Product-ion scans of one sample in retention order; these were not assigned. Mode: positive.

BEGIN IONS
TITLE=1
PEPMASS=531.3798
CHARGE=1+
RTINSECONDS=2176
325.2072 1
419.2951 7
433.4211 2
443.3923 1
457.4024 1
471.2715 2
473.5340 4
475.3058 100
476.2737 2
487.6668 1
489.3571 4
495.4515 2
499.4763 1
513.5007 16
514.5855 2
END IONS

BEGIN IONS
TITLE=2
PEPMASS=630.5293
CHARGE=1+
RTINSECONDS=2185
363.2752 2
364.3187 3
432.4774 2
433.4025 2
475.4426 5
476.4825 13
477.4694 9
502.5405 2
517.6008 2
518.5018 47
519.4415 100
520.2517 2
544.6541 1
545.5150 3
558.5834 1
559.6199 2
613.5272 2
616.5802 3
END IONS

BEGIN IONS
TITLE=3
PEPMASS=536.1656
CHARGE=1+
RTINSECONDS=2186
104.1069 2
140.1434 1
147.0656 2
149.0447 50
167.0553 16
221.0840 9
223.0632 10
225.0422 4
239.0945 7
281.0509 56
297.0822 1
299.0615 100
311.2937 2
326.9651 4
341.0172 8
344.9758 20
355.0703 2
359.0282 15
415.0360 45
503.1063 3
END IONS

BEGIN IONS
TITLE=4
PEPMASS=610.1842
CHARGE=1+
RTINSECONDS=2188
149.0448 20
167.0553 6
221.0840 27
225.0425 3
239.0945 17
266.9984 5
268.9780 1
281.0511 14
285.0095 33
299.0616 25
326.9657 1
344.9761 6
355.0696 100
359.0287 1
373.0804 2
400.9845 12
415.0360 9
418.9951 7
489.0558 2
END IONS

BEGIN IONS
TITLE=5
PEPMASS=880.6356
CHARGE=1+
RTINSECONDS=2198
227.1210 100
227.8372 2
271.2098 1
381.4213 1
487.3453 4
504.3203 1
531.4769 3
681.5237 2
793.6683 2
862.8397 5
863.7089 19
END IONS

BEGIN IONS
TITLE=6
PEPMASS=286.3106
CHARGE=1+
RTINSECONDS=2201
101.0853 3
123.0578 3
155.1701 6
170.1668 2
177.1603 28
186.1743 4
187.1061 8
188.2122 3
191.1366 6
226.2216 11
240.2090 3
244.2144 14
251.1079 9
252.0118 3
268.3121 100
269.2167 48
END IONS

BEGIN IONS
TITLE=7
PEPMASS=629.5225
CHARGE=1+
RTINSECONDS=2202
140.1069 1
363.2737 2
364.2816 1
388.2816 1
431.3362 19
444.3435 1
461.3343 3
475.3985 7
487.3987 3
500.4060 1
517.3968 37
543.4608 8
555.4614 1
556.4694 1
557.4771 1
614.4979 2
629.5210 100
END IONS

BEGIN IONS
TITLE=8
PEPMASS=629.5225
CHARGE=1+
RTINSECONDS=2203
364.3201 3
431.4067 21
461.3864 5
475.4893 6
487.4638 8
500.5771 1
517.4616 100
518.0908 4
543.5182 16
573.5544 1
599.6037 2
614.6375 1
END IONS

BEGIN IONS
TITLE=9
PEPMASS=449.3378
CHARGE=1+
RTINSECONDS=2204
109.0977 2
123.1059 4
165.1019 4
191.1727 2
203.1805 2
207.1746 3
237.1204 2
281.2890 3
309.3005 2
337.3257 2
347.3911 3
349.3867 6
361.3363 4
375.2529 8
389.4512 10
393.3869 4
403.2490 3
404.8061 2
407.4608 3
413.4395 11
414.2623 2
417.4234 9
419.4639 4
421.4156 3
430.4250 2
431.4409 100
432.3348 10
433.1994 6
END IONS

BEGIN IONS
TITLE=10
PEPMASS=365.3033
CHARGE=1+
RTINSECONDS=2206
123.0831 10
137.0781 6
151.1213 7
165.1763 7
169.1472 4
179.1495 6
183.1579 5
197.1647 5
211.2371 6
221.1459 5
225.2053 6
235.1543 6
239.2515 8
253.2467 5
267.3001 6
281.3284 10
289.3519 5
291.1718 4
295.3245 7
305.2616 7
307.3104 12
309.0999 20
319.2816 11
323.3514 5
329.2786 15
333.2804 4
347.3282 100
348.2849 4
END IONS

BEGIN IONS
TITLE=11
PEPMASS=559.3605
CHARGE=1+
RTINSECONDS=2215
419.4161 2
429.3809 3
445.4055 3
446.3065 5
447.3305 13
456.5265 2
474.4026 2
475.3966 4
485.4797 4
487.4018 4
496.2958 2
499.4984 6
501.4585 9
502.4386 20
503.3601 100
504.3925 3
513.4295 3
515.5010 3
523.5499 4
524.4860 4
527.5117 4
531.5795 3
540.6803 10
541.5242 34
542.5574 11
END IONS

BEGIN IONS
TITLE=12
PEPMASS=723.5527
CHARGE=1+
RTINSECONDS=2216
90.8927 6
90.9295 6
133.0425 5
133.0857 17
146.9812 15
147.1537 6
149.9219 5
162.0548 7
174.9970 8
184.0730 64
185.0773 9
186.9339 5
195.0979 7
211.0936 8
228.8256 7
253.1436 8
255.1204 12
331.8333 5
354.3004 12
427.4980 5
471.8743 6
488.2711 6
505.3494 10
577.5246 7
603.5408 8
629.5212 39
691.4738 100
END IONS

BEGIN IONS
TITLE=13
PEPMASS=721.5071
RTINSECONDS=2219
104.1249 2
111.1328 3
123.0426 3
126.1473 3
136.9013 2
184.0731 100
185.0766 10
238.0263 3
279.1626 3
279.1792 3
342.1966 3
352.0204 2
379.2467 3
452.3819 3
491.5360 3
540.9924 3
551.3297 3
572.3871 2
642.1842 2
END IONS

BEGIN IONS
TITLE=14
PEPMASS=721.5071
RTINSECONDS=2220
184.1175 16
395.2917 8
397.4555 14
423.3864 30
515.3469 8
517.3777 8
519.2772 8
533.5836 13
551.4538 8
557.2903 8
571.5452 100
574.5433 12
591.4709 8
606.7104 18
609.6371 8
623.6359 11
633.6036 8
661.0547 16
661.7612 20
662.7257 12
663.6672 33
677.3984 8
685.9066 23
689.5940 17
702.6499 30
703.6665 64
704.6610 23
710.2122 15
END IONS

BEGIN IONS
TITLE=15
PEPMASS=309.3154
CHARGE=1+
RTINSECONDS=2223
71.0906 3
81.0756 3
85.1153 1
95.1269 5
97.1261 5
99.1078 1
109.0405 7
111.0576 4
123.1381 5
125.1280 2
137.0628 3
151.1416 4
155.1566 1
165.2002 4
167.1855 1
183.1028 1
185.1879 1
194.1992 1
197.1843 1
207.2057 1
249.2435 1
251.2546 1
253.2499 2
263.2691 1
267.3187 1
273.2264 1
291.2490 17
309.3175 100
END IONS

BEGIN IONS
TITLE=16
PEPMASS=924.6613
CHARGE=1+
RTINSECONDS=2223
95.0856 1
111.0440 3
171.1376 15
199.1687 3
227.2000 100
255.2314 4
283.2628 16
END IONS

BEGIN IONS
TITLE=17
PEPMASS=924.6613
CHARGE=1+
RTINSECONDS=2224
199.1658 2
227.1493 100
227.8332 6
255.1342 6
283.1911 30
415.2144 1
425.3808 1
443.3186 1
513.4403 1
529.5774 1
531.5819 1
543.5011 1
575.3903 1
619.4773 2
625.5659 1
664.7744 1
665.7856 1
725.5502 2
739.7478 2
837.5681 2
839.5857 2
865.0796 1
888.8361 1
889.8977 3
892.8694 2
906.6682 5
907.7198 30
924.6650 7
END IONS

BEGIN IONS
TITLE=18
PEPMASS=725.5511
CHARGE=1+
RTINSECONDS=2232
535.5063 1
605.6382 1
627.6465 10
629.0060 5
629.6248 100
630.5848 9
631.6173 31
632.5721 2
651.6178 3
665.7177 1
666.6302 8
667.5255 3
681.0294 1
690.5200 1
691.7012 1
692.6515 2
693.6719 5
707.5796 4
708.6101 2
716.9822 2
END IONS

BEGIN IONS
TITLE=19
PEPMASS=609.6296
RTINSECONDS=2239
110.9794 6
120.9662 13
149.0450 25
149.8609 9
183.1051 7
211.0916 7
214.1112 8
221.0839 34
239.0942 18
255.1207 10
257.9761 7
262.7635 7
266.9998 10
281.0507 12
283.2603 9
285.0094 44
299.0609 25
355.0693 100
373.7285 8
400.9852 16
418.9903 11
439.2017 13
440.2046 14
441.2078 15
497.2837 12
522.1615 7
553.2995 11
END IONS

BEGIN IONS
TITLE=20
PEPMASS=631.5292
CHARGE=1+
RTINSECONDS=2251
364.3143 3
365.3059 3
366.3218 1
431.4197 6
432.3971 15
433.3954 12
462.4088 4
463.3853 3
475.4698 2
476.4806 7
477.4720 4
487.4632 1
488.4804 5
489.4830 6
501.4948 1
502.4653 2
517.5099 12
518.5084 71
519.4368 100
520.2623 4
543.5285 1
544.5224 8
545.5261 15
558.4983 2
575.5254 2
601.6469 2
613.5787 1
616.5764 2
END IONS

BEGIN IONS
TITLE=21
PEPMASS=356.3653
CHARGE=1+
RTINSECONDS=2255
104.0409 6
213.2412 2
225.1608 1
227.9072 1
229.1786 3
231.2015 2
235.2275 1
244.3030 1
247.2173 2
267.0334 3
268.1735 12
269.0690 7
270.3192 5
286.3203 2
297.2603 6
299.1942 2
300.3487 47
301.0678 3
310.3535 5
311.3258 3
321.3012 3
324.2320 2
325.1992 1
328.3864 11
338.4000 100
339.3186 28
340.3181 3
341.3161 2
END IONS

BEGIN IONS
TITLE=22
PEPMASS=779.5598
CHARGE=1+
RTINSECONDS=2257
184.0689 17
364.4028 28
482.5235 14
515.5848 14
555.6007 14
581.9180 19
594.7192 33
605.6174 16
637.6133 19
655.8651 42
659.5444 23
661.7025 14
691.5885 15
693.5996 14
694.5431 29
703.7004 17
705.7153 28
716.6627 24
719.6305 75
720.5530 42
721.6377 100
734.0647 18
735.8008 26
743.6708 50
744.8230 51
761.5741 75
762.5811 58
768.6146 18
END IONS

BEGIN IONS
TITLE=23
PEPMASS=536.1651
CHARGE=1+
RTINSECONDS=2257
109.1011 1
123.1168 1
140.1431 3
147.0653 3
149.0446 50
167.0551 16
221.0838 11
223.0631 10
225.0427 4
239.0943 6
281.0507 60
283.0290 1
297.0806 1
299.0613 100
326.9650 4
341.0173 8
344.9756 22
355.0690 2
359.0279 16
415.0358 46
503.1054 3
END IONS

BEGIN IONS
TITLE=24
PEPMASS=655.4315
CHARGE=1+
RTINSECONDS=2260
255.1731 9
291.2313 8
353.3543 11
364.9493 9
371.3902 8
399.3679 8
468.2482 8
483.5193 9
484.5019 10
523.5348 10
524.8042 16
535.3546 13
538.6903 9
543.4169 22
566.7228 9
570.3336 16
581.5450 15
595.5056 40
596.8961 17
597.6613 33
599.3949 73
611.4624 17
619.7096 11
620.6756 9
631.0695 18
637.4821 100
638.4809 54
639.5769 14
END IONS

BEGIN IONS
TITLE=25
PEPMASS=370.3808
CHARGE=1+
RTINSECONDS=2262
111.1368 2
129.0887 4
133.0056 1
147.0169 5
203.1472 3
241.0741 6
243.1748 1
245.2472 2
247.2711 1
259.2195 19
273.2722 2
283.1963 2
287.2922 4
297.3699 2
301.3268 1
311.3750 2
313.2558 1
315.2579 4
325.3274 3
326.3597 2
327.2726 2
329.3576 1
335.3898 5
339.2496 2
353.4002 47
355.1070 100
356.2352 2
END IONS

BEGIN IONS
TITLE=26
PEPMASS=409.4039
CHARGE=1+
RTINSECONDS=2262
95.0856 55
97.1012 70
99.0804 10
107.0857 9
109.1011 92
111.1168 76
114.0913 16
121.1007 14
123.1167 100
125.1323 37
127.1114 12
137.1322 57
141.1269 11
143.0814 17
149.1321 18
151.1477 53
154.1222 12
163.1474 14
165.1633 32
171.1488 24
177.1633 12
179.1792 13
183.1743 11
191.1787 17
193.1942 11
353.2455 12
367.2242 11
391.3952 16
END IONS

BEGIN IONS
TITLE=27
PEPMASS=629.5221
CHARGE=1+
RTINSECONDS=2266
98.0965 1
363.2737 2
364.2814 1
388.2809 1
431.3362 21
444.3432 1
461.3343 3
475.3985 7
487.3988 3
500.4059 1
517.3969 41
543.4609 8
555.4606 1
556.4689 1
557.4769 1
614.4976 2
629.5212 100
END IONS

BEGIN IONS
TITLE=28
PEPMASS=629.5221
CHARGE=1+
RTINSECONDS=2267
364.3327 3
431.4125 20
461.4144 5
475.4822 4
487.4734 8
500.5544 1
517.4523 100
518.1171 4
543.5336 14
573.4907 1
599.6850 2
614.4708 1
END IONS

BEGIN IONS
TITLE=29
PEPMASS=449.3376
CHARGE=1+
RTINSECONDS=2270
123.0116 7
137.0877 3
151.1079 3
179.0813 4
183.1610 3
191.1295 2
253.1939 3
282.3491 2
291.2907 3
309.3480 4
333.3862 3
347.3633 3
351.2943 3
373.3897 5
375.3759 5
388.7431 3
389.4540 12
391.3301 10
393.2630 8
403.4473 6
405.4316 6
407.4859 4
413.3979 6
417.5102 4
419.4274 16
431.4083 100
432.3829 15
433.2017 9
END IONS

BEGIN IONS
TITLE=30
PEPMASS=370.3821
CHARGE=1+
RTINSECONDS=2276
95.0875 1
97.1205 1
109.0818 1
123.1198 1
124.0970 4
125.1340 1
167.1151 1
211.2263 2
282.1830 1
296.3702 3
314.3652 10
323.3974 9
328.2553 1
334.3852 17
352.4094 100
353.3284 9
END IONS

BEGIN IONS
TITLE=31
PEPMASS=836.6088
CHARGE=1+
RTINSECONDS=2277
227.1846 100
227.9373 3
359.2750 1
487.4025 5
531.5721 2
629.6393 1
651.6938 12
749.6926 6
776.9896 1
777.8157 2
818.0885 1
818.8777 3
819.6748 25
END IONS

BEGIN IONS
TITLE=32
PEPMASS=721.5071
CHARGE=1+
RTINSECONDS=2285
106.8880 2
109.1012 3
124.0340 3
139.0895 3
145.0055 3
146.9816 4
181.0829 3
184.0730 100
185.0761 9
213.1487 10
227.2012 3
309.1262 4
309.2789 10
310.2784 6
327.2231 2
369.3512 6
416.1195 3
497.3090 4
545.6032 2
551.3147 3
END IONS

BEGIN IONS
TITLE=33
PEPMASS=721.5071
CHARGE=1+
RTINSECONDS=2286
184.0317 22
185.0671 10
309.2100 23
310.3196 10
353.2589 36
465.2808 9
468.5161 10
528.5779 15
533.7806 9
597.5770 9
606.6625 16
609.4501 12
623.6434 18
640.7850 13
645.5675 13
661.5033 39
662.5372 21
663.5464 15
665.5663 9
667.6578 9
672.6592 15
675.5736 14
677.6538 14
685.4532 26
691.1655 16
703.5343 100
704.5210 30
705.6057 16
END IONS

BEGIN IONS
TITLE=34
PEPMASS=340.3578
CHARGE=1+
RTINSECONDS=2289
102.1033 3
111.1226 4
126.9766 3
142.1206 4
154.1715 4
182.2070 3
183.1627 3
194.2511 4
222.1886 4
227.2492 3
235.1939 3
239.2815 3
280.2324 5
290.1563 2
297.1848 8
298.2539 11
305.3687 6
308.3650 5
311.1431 5
313.2912 8
322.3173 100
325.1385 4
END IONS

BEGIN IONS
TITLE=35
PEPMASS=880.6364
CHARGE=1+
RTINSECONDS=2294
111.0440 3
171.1376 10
184.0729 1
199.1689 3
227.2000 100
255.2314 3
283.2628 11
793.4720 1
END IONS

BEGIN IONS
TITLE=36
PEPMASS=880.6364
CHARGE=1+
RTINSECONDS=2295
199.2383 2
227.1997 100
228.0508 1
255.3214 4
283.2762 14
487.4633 1
531.5150 2
575.6189 1
681.6683 1
750.5348 1
793.7102 9
794.7920 1
806.6217 2
821.6691 2
822.9146 1
862.6169 5
863.7119 15
868.9055 1
END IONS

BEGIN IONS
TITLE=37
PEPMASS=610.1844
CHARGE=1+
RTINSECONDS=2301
147.0651 1
149.0447 16
167.0553 5
221.0839 25
225.0424 2
239.0944 15
266.9987 3
281.0508 12
285.0093 28
299.0614 21
339.0383 1
344.9759 5
355.0694 100
359.0281 2
373.0797 2
400.9843 11
415.0362 10
418.9948 8
489.0551 3
END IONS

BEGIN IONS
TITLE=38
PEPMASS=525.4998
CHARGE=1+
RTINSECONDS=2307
197.1057 4
255.1762 17
279.3173 5
297.3586 6
339.3289 5
367.2481 6
395.3264 5
407.3631 10
411.3470 4
424.7092 6
436.4150 7
448.7044 4
451.2824 12
462.3134 4
465.4588 27
467.5381 24
469.3148 24
470.1781 9
480.4362 5
489.5147 13
490.4810 5
491.3339 4
493.4582 5
496.5902 8
497.5049 5
507.4848 100
508.4810 31
509.1565 28
END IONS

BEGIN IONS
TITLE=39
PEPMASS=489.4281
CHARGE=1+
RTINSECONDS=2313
251.2459 2
275.2861 2
293.3355 3
329.2291 3
357.8617 2
359.4370 2
363.4092 3
375.4117 3
376.4429 4
377.3065 12
389.4131 4
401.1867 9
405.3777 2
427.4083 3
429.4769 8
430.4760 4
431.4487 9
432.4384 16
433.3342 100
434.4742 3
442.7044 2
445.4753 5
447.5005 3
453.4771 8
454.3924 3
471.4919 70
472.5187 28
480.9459 6
END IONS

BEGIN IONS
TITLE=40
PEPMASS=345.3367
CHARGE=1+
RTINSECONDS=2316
75.0609 9
93.0251 66
121.1509 5
127.1401 2
137.1258 6
155.1659 3
159.1672 3
163.1712 3
169.2195 3
171.2125 2
197.1708 2
201.1804 4
205.1978 9
219.2306 6
233.1482 4
243.2029 3
247.2020 4
271.2352 8
285.0945 5
287.2791 3
289.2518 9
301.2505 3
309.2867 2
313.3219 3
327.2936 100
328.2392 10
329.2463 4
336.8377 2
END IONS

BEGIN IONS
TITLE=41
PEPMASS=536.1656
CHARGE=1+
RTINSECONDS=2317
140.1432 1
147.0656 3
149.0447 48
167.0552 16
221.0838 10
223.0632 10
225.0425 4
239.0946 6
281.0509 58
297.0825 1
299.0615 100
326.9652 4
341.0176 8
344.9760 21
355.0696 2
359.0284 15
415.0361 46
503.1066 4
END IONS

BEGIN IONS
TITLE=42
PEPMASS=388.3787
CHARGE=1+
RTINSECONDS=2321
95.0854 2
97.1016 2
107.0859 1
109.1016 2
111.1174 1
112.8629 1
112.9315 1
114.0241 1
123.1161 2
125.0955 3
133.0862 3
135.0802 2
149.0602 1
164.1093 1
188.7707 1
190.9217 1
201.1270 2
202.1307 2
204.1363 2
248.2007 1
341.1045 1
370.3102 100
END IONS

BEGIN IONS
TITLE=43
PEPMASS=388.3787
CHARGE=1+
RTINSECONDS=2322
85.1170 2
97.0228 5
107.1029 1
111.1531 2
123.0704 3
125.0957 9
143.0772 35
155.1534 1
165.2101 3
177.1516 2
181.1809 2
193.1360 3
248.3031 1
262.2439 2
287.1997 2
300.2710 3
302.3250 2
303.2863 2
325.2698 2
328.3651 2
332.1084 3
333.2563 2
339.3963 2
346.7030 2
347.3447 2
360.3341 2
370.3524 95
371.3170 100
END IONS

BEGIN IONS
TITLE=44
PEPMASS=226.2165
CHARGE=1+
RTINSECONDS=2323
86.0844 17
98.1201 1
111.1053 1
114.1404 2
122.1288 4
123.1381 4
129.0750 1
141.1076 10
141.9901 1
152.0638 1
155.2034 2
156.1568 1
165.0843 1
166.1231 50
167.1590 100
168.1613 1
169.1653 4
180.1277 8
184.2197 8
198.1188 2
208.1540 46
209.2495 21
END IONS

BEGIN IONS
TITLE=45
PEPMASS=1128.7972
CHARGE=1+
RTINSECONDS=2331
227.1668 18
255.2009 100
256.1215 2
271.3419 4
287.2016 2
299.2949 3
315.3512 3
343.2830 2
359.2732 5
375.4344 1
380.9533 2
387.3783 3
513.4178 2
531.4908 2
553.5471 2
575.4861 3
601.5067 2
603.5621 1
619.6571 3
735.6021 2
857.6428 2
885.2416 1
885.8684 3
901.8506 3
1042.0974 2
1111.0349 6
1111.8685 34
1112.6396 2
END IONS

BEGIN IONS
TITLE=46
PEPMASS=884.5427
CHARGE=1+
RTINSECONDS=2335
98.0522 6
163.2043 6
184.0726 26
223.9709 8
227.1996 100
283.2633 7
403.7931 6
456.7597 6
468.0452 6
483.0888 6
498.9321 6
797.5072 34
837.5076 6
END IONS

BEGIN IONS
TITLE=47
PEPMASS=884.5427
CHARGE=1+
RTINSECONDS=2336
227.2481 34
255.2433 14
359.2923 13
586.2740 14
602.6832 13
623.6519 20
624.7167 41
642.5396 10
658.5806 10
666.0054 10
701.8224 20
752.8446 16
771.7009 10
782.8502 16
793.8977 11
795.8942 11
797.0692 36
797.7439 100
798.6459 12
799.7845 48
824.5510 17
825.6814 45
841.5428 17
844.6801 11
848.9214 21
852.7776 16
866.6638 100
867.7682 40
END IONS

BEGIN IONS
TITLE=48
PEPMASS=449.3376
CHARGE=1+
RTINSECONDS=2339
109.1194 2
123.1522 3
165.2039 2
177.2242 3
191.1967 3
195.2373 2
289.1420 2
291.2791 3
323.3960 3
349.4264 3
353.3876 2
365.4188 3
370.3674 2
371.2458 13
375.4233 4
389.3289 10
390.3043 2
393.3463 7
403.4031 7
405.4369 2
407.4823 2
413.5020 9
417.4991 10
419.4389 45
431.4346 100
432.3618 9
433.2286 5
440.8683 3
END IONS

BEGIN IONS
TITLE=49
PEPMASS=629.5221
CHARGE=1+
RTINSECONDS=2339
98.0966 4
140.1069 10
140.1432 23
362.2659 2
363.2737 22
364.2826 2
388.2814 8
415.2024 6
431.3361 100
444.3437 4
445.3521 2
460.4123 7
461.3337 9
471.2651 9
475.3985 60
487.3983 10
490.4221 15
500.4045 6
516.4380 5
517.3945 73
517.4659 4
527.3276 3
543.4605 23
555.4616 4
556.4676 3
557.4772 6
583.5160 6
614.4838 3
END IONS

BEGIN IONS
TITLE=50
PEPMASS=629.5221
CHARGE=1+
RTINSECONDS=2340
364.2652 2
390.3264 1
431.3668 16
461.1397 6
471.3700 1
475.4642 5
476.5103 1
486.4505 1
487.4278 6
490.5152 6
500.5597 1
516.7657 3
517.4573 100
518.4669 2
527.3337 7
528.5229 1
543.5375 14
573.4712 3
583.6265 2
599.6335 1
611.4799 6
612.5597 3
614.5861 2
END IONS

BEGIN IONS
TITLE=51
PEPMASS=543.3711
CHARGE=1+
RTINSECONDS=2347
123.0377 4
273.2376 4
309.3784 3
357.2203 5
371.3534 4
379.4621 4
410.7753 4
412.4406 5
431.4939 8
445.5109 4
468.5072 4
469.4170 10
483.5708 15
485.3880 13
487.2771 41
496.4070 9
500.4966 4
501.4050 5
506.6656 5
507.5196 4
508.4006 8
515.4753 4
524.8583 9
525.5516 100
526.5275 20
527.3979 22
531.7137 4
534.3768 5
END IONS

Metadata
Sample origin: Homo sapiens
Mass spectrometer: LTQ Orbitrap Velos
Time: 36 h
Method: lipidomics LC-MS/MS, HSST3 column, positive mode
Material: primary lung fibroblasts
Treatment: mock infection (control)
Study: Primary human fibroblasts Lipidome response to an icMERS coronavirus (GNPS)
